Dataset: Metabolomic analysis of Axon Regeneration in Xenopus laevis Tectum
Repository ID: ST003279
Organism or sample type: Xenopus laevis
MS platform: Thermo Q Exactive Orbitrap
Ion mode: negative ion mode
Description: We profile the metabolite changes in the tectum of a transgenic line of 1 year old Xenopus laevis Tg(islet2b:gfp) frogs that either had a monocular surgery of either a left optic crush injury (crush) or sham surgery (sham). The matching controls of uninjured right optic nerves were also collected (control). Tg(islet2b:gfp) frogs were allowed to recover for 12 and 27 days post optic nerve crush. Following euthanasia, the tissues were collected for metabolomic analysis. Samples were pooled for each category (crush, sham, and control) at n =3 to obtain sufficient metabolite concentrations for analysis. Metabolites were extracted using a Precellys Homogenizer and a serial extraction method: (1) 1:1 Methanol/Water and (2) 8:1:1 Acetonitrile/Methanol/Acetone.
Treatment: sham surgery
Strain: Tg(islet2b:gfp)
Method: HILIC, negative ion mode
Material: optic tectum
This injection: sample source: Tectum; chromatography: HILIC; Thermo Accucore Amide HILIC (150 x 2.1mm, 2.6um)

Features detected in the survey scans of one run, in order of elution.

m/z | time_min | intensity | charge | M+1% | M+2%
162.8355 | 1.22 | 2.0e4 | - | - | -
115.0026 | 1.22 | 1.9e4 | - | - | -
313.1000 | 1.22 | 1.8e4 | - | - | -
68.9945 | 1.22 | 1.8e4 | - | - | -
256.0497 | 1.22 | 1.7e4 | - | - | -
180.8992 | 1.22 | 1.7e4 | - | - | -
138.8593 | 1.22 | 1.6e4 | - | - | -
110.9747 | 1.22 | 1.5e4 | - | - | -
181.8367 | 1.22 | 1.5e4 | - | - | -
245.9476 | 1.22 | 1.5e4 | - | - | -
105.9593 | 1.22 | 1.4e4 | - | - | -
231.0710 | 1.22 | 1.2e4 | - | - | -
215.8683 | 1.22 | 1.2e4 | - | - | -
245.7525 | 1.22 | 1.2e4 | - | - | -
439.6848 | 1.22 | 1.2e4 | - | - | -
208.8369 | 1.22 | 1.1e4 | - | - | -
159.8445 | 1.22 | 1.1e4 | - | - | -
256.8221 | 1.22 | 1.0e4 | - | - | -
135.8939 | 1.22 | 1.0e4 | - | - | -
261.8134 | 1.22 | 1.0e4 | - | - | -
315.0970 | 1.22 | 9.5e3 | - | - | -
117.9277 | 1.22 | 9.0e3 | - | - | -
119.9460 | 1.22 | 8.7e3 | - | - | -
111.9781 | 1.22 | 7.6e3 | - | - | -
145.9228 | 1.22 | 7.6e3 | - | - | -
267.8484 | 1.22 | 6.7e3 | - | - | -
219.8452 | 1.22 | 6.6e3 | - | - | -
99.9246 | 1.22 | 6.6e3 | - | - | -
490.0722 | 1.22 | 6.6e3 | - | - | -
442.0908 | 1.22 | 6.2e3 | - | - | -
299.8664 | 1.22 | 6.2e3 | - | - | -
125.8720 | 1.22 | 5.9e3 | - | - | -
165.8433 | 1.22 | 5.7e3 | - | - | -
132.8993 | 1.22 | 5.4e3 | - | - | -
313.1649 | 1.22 | 5.3e3 | - | - | -
214.8793 | 1.23 | 9.2e3 | - | - | -
191.8546 | 1.27 | 2.4e4 | - | - | -
191.8547 | 1.30 | 2.5e5 | - | - | -
164.8354 | 1.30 | 2.1e5 | - | - | -
212.8844 | 1.30 | 1.7e5 | - | - | -
197.8895 | 1.30 | 1.3e5 | - | - | -
243.8995 | 1.30 | 1.1e5 | - | - | -
180.8992 | 1.30 | 1.1e5 | - | - | -
186.8972 | 1.30 | 1.1e5 | - | - | -
221.8004 | 1.30 | 1.1e5 | - | - | -
223.7986 | 1.30 | 1.1e5 | - | - | -
170.8703 | 1.30 | 9.7e4 | - | - | -
164.0042 | 1.30 | 9.4e4 | - | - | -
191.0001 | 1.30 | 8.3e4 | - | - | -
138.8593 | 1.30 | 7.9e4 | - | - | -
239.9037 | 1.30 | 7.2e4 | - | - | -
159.8780 | 1.30 | 6.9e4 | - | - | -
146.9379 | 1.30 | 6.7e4 | - | - | -
141.8672 | 1.30 | 5.9e4 | - | - | -
207.9184 | 1.30 | 5.6e4 | - | - | -
172.8673 | 1.30 | 5.2e4 | - | - | -
159.8687 | 1.30 | 5.1e4 | - | - | -
225.7957 | 1.30 | 4.7e4 | - | - | -
235.9262 | 1.30 | 4.7e4 | - | - | -
123.9011 | 1.30 | 4.6e4 | - | - | -
224.8034 | 1.30 | 4.5e4 | - | - | -
245.8949 | 1.30 | 4.2e4 | - | - | -
161.8750 | 1.30 | 4.1e4 | - | - | -
168.8863 | 1.30 | 4.0e4 | - | - | -
206.0126 | 1.30 | 3.8e4 | - | - | -
182.8963 | 1.30 | 3.6e4 | - | - | -
143.8643 | 1.30 | 3.5e4 | - | - | -
82.9529 | 1.30 | 2.9e4 | - | - | -
210.8671 | 1.30 | 2.9e4 | - | - | -
178.8149 | 1.30 | 2.8e4 | - | - | -
122.8930 | 1.30 | 2.7e4 | - | - | -
249.0995 | 1.30 | 2.6e4 | - | - | -
248.9607 | 1.30 | 2.4e4 | - | - | -
240.9022 | 1.30 | 2.3e4 | - | - | -
226.8013 | 1.30 | 2.2e4 | - | - | -
230.7663 | 1.30 | 2.2e4 | - | - | -
176.8168 | 1.30 | 2.2e4 | - | - | -
215.8683 | 1.30 | 2.1e4 | - | - | -
189.9311 | 1.30 | 2.1e4 | - | - | -
215.8769 | 1.30 | 2.0e4 | - | - | -
265.8776 | 1.30 | 2.0e4 | - | - | -
232.7642 | 1.30 | 1.9e4 | - | - | -
190.0037 | 1.30 | 1.7e4 | - | - | -
192.9285 | 1.30 | 1.7e4 | - | - | -
186.0015 | 1.30 | 1.6e4 | - | - | -
305.9637 | 1.30 | 1.5e4 | - | - | -
225.8973 | 1.30 | 1.3e4 | - | - | -
258.9163 | 1.30 | 1.3e4 | - | - | -
217.8654 | 1.30 | 1.2e4 | - | - | -
316.9484 | 1.30 | 1.1e4 | - | - | -
110.9747 | 1.30 | 1.1e4 | - | - | -
242.8876 | 1.30 | 1.0e4 | - | - | -
264.9349 | 1.30 | 8.7e3 | - | - | -
145.8613 | 1.30 | 8.6e3 | - | - | -
228.7987 | 1.30 | 8.0e3 | - | - | -
499.2837 | 1.30 | 7.0e3 | - | - | -
264.0089 | 1.30 | 7.0e3 | - | - | -
278.1343 | 1.30 | 6.6e3 | - | - | -
321.1029 | 1.30 | 5.6e3 | - | - | -
173.0845 | 1.32 | 3.8e4 | - | - | -
198.8080 | 1.37 | 2.8e5 | - | - | -
196.8110 | 1.37 | 1.8e5 | 1 | 11 | -
82.9707 | 1.37 | 7.9e4 | - | - | -
195.8152 | 1.37 | 5.8e4 | - | - | -
68.9944 | 1.37 | 2.7e4 | - | - | -
178.8798 | 1.37 | 2.7e4 | - | - | -
177.8442 | 1.37 | 2.5e4 | - | - | -
179.8414 | 1.37 | 2.1e4 | - | - | -
160.8384 | 1.37 | 2.0e4 | - | - | -
208.8369 | 1.37 | 1.7e4 | - | - | -
124.9830 | 1.37 | 1.5e4 | - | - | -
219.8552 | 1.37 | 1.2e4 | - | - | -
245.7526 | 1.37 | 1.1e4 | - | - | -
699.3577 | 1.37 | 7.3e3 | - | - | -
206.8427 | 1.37 | 6.9e3 | - | - | -
75.0075 | 1.37 | 5.3e3 | - | - | -
220.8141 | 1.39 | 1.1e5 | - | - | -
239.7604 | 1.39 | 2.7e4 | - | - | -
243.7554 | 1.39 | 2.4e4 | - | - | -
195.8045 | 1.39 | 2.1e4 | - | - | -
275.8244 | 1.39 | 1.8e4 | - | - | -
273.8275 | 1.39 | 1.8e4 | - | - | -
162.8354 | 1.39 | 1.4e4 | - | - | -
461.1950 | 1.39 | 5.2e3 | - | - | -
80.9736 | 1.41 | 2.6e5 | - | - | -
191.8548 | 1.41 | 2.1e5 | - | - | -
107.9928 | 1.41 | 2.1e5 | - | - | -
164.8354 | 1.41 | 1.9e5 | 1 | 4 | 13
139.0011 | 1.41 | 1.5e5 | - | - | -
185.8653 | 1.41 | 1.3e5 | - | - | -
243.8996 | 1.41 | 1.2e5 | - | - | -
218.8170 | 1.41 | 1.1e5 | - | - | -
186.8972 | 1.41 | 8.2e4 | - | - | -
221.8005 | 1.41 | 7.1e4 | - | - | -
223.7985 | 1.41 | 6.3e4 | - | - | -
249.8490 | 1.41 | 6.2e4 | - | - | -
197.8894 | 1.41 | 6.0e4 | - | - | -
197.8129 | 1.41 | 5.9e4 | - | - | -
239.9038 | 1.41 | 5.6e4 | - | - | -
180.8992 | 1.41 | 4.8e4 | - | - | -
170.8703 | 1.41 | 4.6e4 | - | - | -
251.8461 | 1.41 | 4.6e4 | - | - | -
158.8460 | 1.41 | 4.5e4 | - | - | -
245.8950 | 1.41 | 4.3e4 | - | - | -
141.8672 | 1.41 | 4.3e4 | - | - | -
225.7958 | 1.41 | 4.2e4 | - | - | -
105.9593 | 1.41 | 3.8e4 | - | - | -
159.8780 | 1.41 | 3.7e4 | - | - | -
172.8673 | 1.41 | 3.1e4 | - | - | -
498.2806 | 1.41 | 2.7e4 | - | - | -
207.9183 | 1.41 | 2.6e4 | - | - | -
143.8643 | 1.41 | 2.4e4 | - | - | -
82.9529 | 1.41 | 2.3e4 | - | - | -
168.8864 | 1.41 | 2.2e4 | - | - | -
300.0969 | 1.41 | 2.1e4 | - | - | -
232.8587 | 1.41 | 2.0e4 | - | - | -
228.8210 | 1.41 | 2.0e4 | - | - | -
215.8769 | 1.41 | 1.5e4 | - | - | -
182.8962 | 1.41 | 1.5e4 | - | - | -
122.8930 | 1.41 | 1.4e4 | - | - | -
178.8334 | 1.41 | 1.2e4 | - | - | -
180.8780 | 1.41 | 1.2e4 | - | - | -
206.1127 | 1.41 | 1.0e4 | - | - | -
176.8363 | 1.41 | 8.2e3 | - | - | -
159.8593 | 1.41 | 8.2e3 | - | - | -
339.2334 | 1.41 | 7.8e3 | - | - | -
216.8217 | 1.41 | 7.6e3 | - | - | -
195.8382 | 1.41 | 6.0e3 | - | - | -
158.9903 | 1.42 | 1.8e5 | - | - | -
129.9749 | 1.42 | 3.7e4 | - | - | -
146.9651 | 1.42 | 3.4e4 | - | - | -
203.8441 | 1.42 | 3.2e4 | - | - | -
180.9726 | 1.42 | 2.8e4 | - | - | -
161.8751 | 1.42 | 2.4e4 | - | - | -
163.8463 | 1.42 | 2.1e4 | - | - | -
179.8397 | 1.42 | 2.0e4 | - | - | -
146.9378 | 1.42 | 2.0e4 | - | - | -
144.9226 | 1.42 | 1.9e4 | - | - | -
176.8168 | 1.42 | 1.9e4 | - | - | -
213.8829 | 1.42 | 1.1e4 | - | - | -
217.8654 | 1.42 | 1.1e4 | - | - | -
197.8368 | 1.42 | 7.8e3 | - | - | -
237.0879 | 1.42 | 7.3e3 | - | - | -
165.8433 | 1.42 | 6.5e3 | - | - | -
248.9220 | 1.42 | 6.5e3 | - | - | -
156.0559 | 1.44 | 2.3e4 | - | - | -
87.7160 | 1.44 | 7.5e3 | - | - | -
258.0468 | 1.44 | 6.0e3 | - | - | -
789.4412 | 1.46 | 7.0e3 | - | - | -
172.0839 | 1.48 | 7.1e4 | - | - | -
173.1177 | 1.48 | 1.9e4 | - | - | -
234.8557 | 1.48 | 1.3e4 | - | - | -
172.1111 | 1.48 | 1.1e4 | - | - | -
223.8303 | 1.48 | 1.1e4 | - | - | -
172.1474 | 1.48 | 9.9e3 | - | - | -
297.8695 | 1.48 | 8.8e3 | - | - | -
125.8981 | 1.48 | 6.8e3 | - | - | -
117.0196 | 1.48 | 6.2e3 | - | - | -
318.0876 | 1.48 | 5.6e3 | - | - | -
379.2088 | 1.48 | 5.3e3 | - | - | -
